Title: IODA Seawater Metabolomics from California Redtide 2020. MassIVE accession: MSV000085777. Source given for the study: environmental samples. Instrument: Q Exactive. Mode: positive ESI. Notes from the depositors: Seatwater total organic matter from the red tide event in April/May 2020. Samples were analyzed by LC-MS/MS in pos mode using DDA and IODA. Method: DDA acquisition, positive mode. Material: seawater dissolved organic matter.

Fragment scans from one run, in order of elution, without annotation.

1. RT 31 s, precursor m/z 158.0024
[78.9976,23]
[97.0080,53]
[106.9922,100]
[125.0025,100]
[158.0026,4]

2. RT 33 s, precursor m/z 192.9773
[83.0149,2]
[87.9939,2]
[100.0248,6]
[101.0254,6]
[105.0038,2]
[106.0044,3]
[107.9602,3]
[110.0090,2]
[111.0098,5]
[119.0359,2]
[128.0194,22]
[129.0205,50]
[130.0166,2]
[146.0298,2]
[147.0310,6]
[148.9875,2]
[164.9811,4]
[192.9770,100]

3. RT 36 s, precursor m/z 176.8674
[80.9485,100]
[82.9455,44]
[136.0011,28]
[154.0115,24]

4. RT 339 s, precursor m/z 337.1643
[86.0969,35]
[95.0496,22]
[107.0859,20]
[109.0650,23]
[119.0856,18]
[137.0598,29]
[175.1117,28]
[213.1274,20]
[231.1375,21]
[241.1221,19]
[259.1335,23]
[273.1488,30]
[277.1444,25]
[291.1598,21]
[293.1494,20]
[301.1436,34]
[319.1545,52]
[337.1637,100]

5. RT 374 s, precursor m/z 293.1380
[81.0705,22]
[101.0601,45]
[107.0859,22]
[109.1015,26]
[120.0810,44]
[133.1013,45]
[141.1274,37]
[145.1012,20]
[151.1117,28]
[169.1223,42]
[173.0960,22]
[187.1117,24]
[215.1065,24]
[233.1165,27]
[247.1328,24]
[275.1280,30]
[275.1642,22]
[293.1373,100]

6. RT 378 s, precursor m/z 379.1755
[81.0705,25]
[86.0970,28]
[93.0704,21]
[95.0497,24]
[105.0703,35]
[107.0859,22]
[109.0652,28]
[119.0858,23]
[145.1012,23]
[157.1011,21]
[188.1067,22]
[269.1539,23]
[297.1485,21]
[301.1440,27]
[315.1596,30]
[343.1541,30]
[361.1647,46]
[379.1738,100]

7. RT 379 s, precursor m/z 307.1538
[93.0704,10]
[107.0859,11]
[121.1014,12]
[145.1011,11]
[149.0961,14]
[159.1170,10]
[167.0338,11]
[167.1065,14]
[173.0960,11]
[187.1116,13]
[201.1272,13]
[229.1217,14]
[243.1376,14]
[247.1312,11]
[261.1487,13]
[289.1437,24]
[289.1795,10]
[307.1531,100]

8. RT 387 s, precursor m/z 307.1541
[86.0970,15]
[93.0704,13]
[105.0703,13]
[107.0859,13]
[109.0651,14]
[119.0857,14]
[145.1013,17]
[149.0962,13]
[173.0962,15]
[187.1116,15]
[201.1274,19]
[229.1220,19]
[243.1380,19]
[247.1320,16]
[261.1490,19]
[289.1441,29]
[289.1804,19]
[307.1526,100]

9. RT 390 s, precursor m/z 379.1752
[81.0705,26]
[93.0704,27]
[95.0496,31]
[105.0704,24]
[107.0859,29]
[109.0653,29]
[119.0858,27]
[133.1012,24]
[145.1013,25]
[255.1381,25]
[269.1537,24]
[283.1331,28]
[301.1435,34]
[315.1593,31]
[343.1541,32]
[361.1654,53]
[361.2488,23]
[379.1730,100]

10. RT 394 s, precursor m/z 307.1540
[107.0859,16]
[109.0651,16]
[119.0857,16]
[145.1013,18]
[149.0961,19]
[159.1167,16]
[173.0961,19]
[187.1118,17]
[201.1274,17]
[215.1063,15]
[229.1223,22]
[243.1377,18]
[247.1330,24]
[261.1485,19]
[271.1691,15]
[289.1441,31]
[289.1800,22]
[307.1526,100]

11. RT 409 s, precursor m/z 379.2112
[86.0970,67]
[95.0497,47]
[109.0652,51]
[119.0857,47]
[121.0650,55]
[125.0599,47]
[135.0806,47]
[145.1012,51]
[148.0968,70]
[157.1010,54]
[163.1117,66]
[181.1225,100]
[269.1538,48]
[301.1438,49]
[311.1646,47]
[329.1753,56]
[361.1644,70]
[379.2140,61]

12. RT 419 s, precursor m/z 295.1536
[105.0703,31]
[107.0859,34]
[119.0857,37]
[133.1012,36]
[151.0753,34]
[157.1010,33]
[161.0960,35]
[171.1167,34]
[175.1117,40]
[189.1274,37]
[203.1066,35]
[217.1223,66]
[231.1377,35]
[235.1323,47]
[245.1170,36]
[263.1281,41]
[277.1442,58]
[295.1524,100]

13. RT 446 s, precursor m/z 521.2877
[81.0705,60]
[93.0703,56]
[95.0860,77]
[105.0702,58]
[107.0859,54]
[109.1015,65]
[119.0857,100]
[133.1012,71]
[145.1012,56]
[147.0804,69]
[161.0961,57]
[189.0908,67]
[189.1637,65]
[201.0676,88]
[207.1013,64]
[207.1743,63]
[243.1218,61]
[279.0992,63]

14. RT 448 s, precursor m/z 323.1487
[81.0705,18]
[93.0704,18]
[95.0860,17]
[105.0702,17]
[107.0859,19]
[109.0651,20]
[119.0857,17]
[121.0650,17]
[181.0858,17]
[203.1064,17]
[231.1011,26]
[245.1172,24]
[245.1536,17]
[263.1275,24]
[291.1216,42]
[305.1462,40]
[305.1758,19]
[323.1471,100]

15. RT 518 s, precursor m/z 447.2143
[81.0705,46]
[93.0704,49]
[95.0861,50]
[105.0703,51]
[107.0859,53]
[109.0652,49]
[115.0758,47]
[119.0859,50]
[121.1014,46]
[133.1012,45]
[135.0805,44]
[143.0703,60]
[145.1011,45]
[157.1011,59]
[217.1222,49]
[269.1538,62]
[311.1643,100]
[329.1742,62]

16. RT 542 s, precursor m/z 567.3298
[81.0705,56]
[93.0704,54]
[95.0860,62]
[105.0702,50]
[107.0859,51]
[109.1015,52]
[119.0858,83]
[129.0701,53]
[133.1013,67]
[143.0855,81]
[147.0803,90]
[161.0960,72]
[189.0908,100]
[201.0677,52]
[203.1066,51]
[221.1166,51]
[243.0786,57]
[275.1039,72]

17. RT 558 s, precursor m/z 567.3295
[81.0704,54]
[93.0704,51]
[95.0860,56]
[109.1015,61]
[119.0857,80]
[129.0700,56]
[133.1012,64]
[143.0857,85]
[147.0804,65]
[155.0709,69]
[161.0961,71]
[171.0802,48]
[189.0909,100]
[203.1065,55]
[221.1166,61]
[239.1268,49]
[243.0783,60]
[275.1042,100]

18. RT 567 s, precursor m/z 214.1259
[102.0012,100]
[214.1259,50]

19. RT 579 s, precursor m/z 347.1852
[79.0548,25]
[81.0705,41]
[91.0547,26]
[93.0703,33]
[95.0860,28]
[105.0702,31]
[107.0858,28]
[109.0651,36]
[109.1014,27]
[119.0857,32]
[121.1013,25]
[131.0856,31]
[133.1012,28]
[145.1012,31]
[149.0598,29]
[191.0703,30]
[329.1744,43]
[347.1834,100]

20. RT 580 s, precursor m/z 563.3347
[81.0705,63]
[93.0704,59]
[95.0860,80]
[105.0702,59]
[107.0859,58]
[109.1015,76]
[119.0857,100]
[131.0857,51]
[133.1012,71]
[143.0856,57]
[145.1012,51]
[147.0805,82]
[161.0961,56]
[165.0910,49]
[189.0909,75]
[189.1637,48]
[201.0678,87]
[207.1013,64]

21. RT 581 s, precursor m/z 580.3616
[81.0705,76]
[93.0703,64]
[95.0860,82]
[107.0858,67]
[109.1015,83]
[119.0857,100]
[133.1013,81]
[145.1011,71]
[147.0805,82]
[161.0961,69]
[189.0911,75]
[201.0676,99]
[207.1013,71]
[207.1743,70]
[243.1216,71]
[279.0992,99]
[458.1549,71]
[476.1660,84]

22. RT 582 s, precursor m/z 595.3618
[81.0704,62]
[93.0704,58]
[95.0861,67]
[105.0702,51]
[107.0859,65]
[109.1015,71]
[119.0858,88]
[121.1014,51]
[129.0700,50]
[133.1012,76]
[143.0855,88]
[145.1012,62]
[147.0804,80]
[161.0961,80]
[189.0909,100]
[221.1162,45]
[243.0788,46]
[275.1043,64]

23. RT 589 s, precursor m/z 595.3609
[81.0705,51]
[93.0704,53]
[95.0860,70]
[105.0703,52]
[107.0859,52]
[109.1015,68]
[119.0858,78]
[129.0701,53]
[133.1013,72]
[143.0858,92]
[147.0805,76]
[161.0961,71]
[189.0910,100]
[189.1638,50]
[201.0677,57]
[221.1165,58]
[243.0782,58]
[275.1043,87]

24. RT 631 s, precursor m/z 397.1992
[81.0705,9]
[91.0548,5]
[93.0704,9]
[95.0860,10]
[105.0703,7]
[107.0858,10]
[109.0652,8]
[109.1016,11]
[119.0857,8]
[121.1013,8]
[131.0855,6]
[133.1013,10]
[145.1012,6]
[147.0805,5]
[147.1170,5]
[157.1012,6]
[159.1167,5]
[397.1963,100]

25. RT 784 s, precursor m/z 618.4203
[81.0704,5]
[84.0814,7]
[86.0971,14]
[89.0601,12]
[91.9472,4]
[95.0858,7]
[104.1077,7]
[115.0394,9]
[133.0860,6]
[152.8737,4]
[157.8714,4]
[184.0728,8]
[289.9643,4]
[353.9819,5]
[551.9735,5]
[554.6750,5]
[605.9588,5]
[618.4207,100]
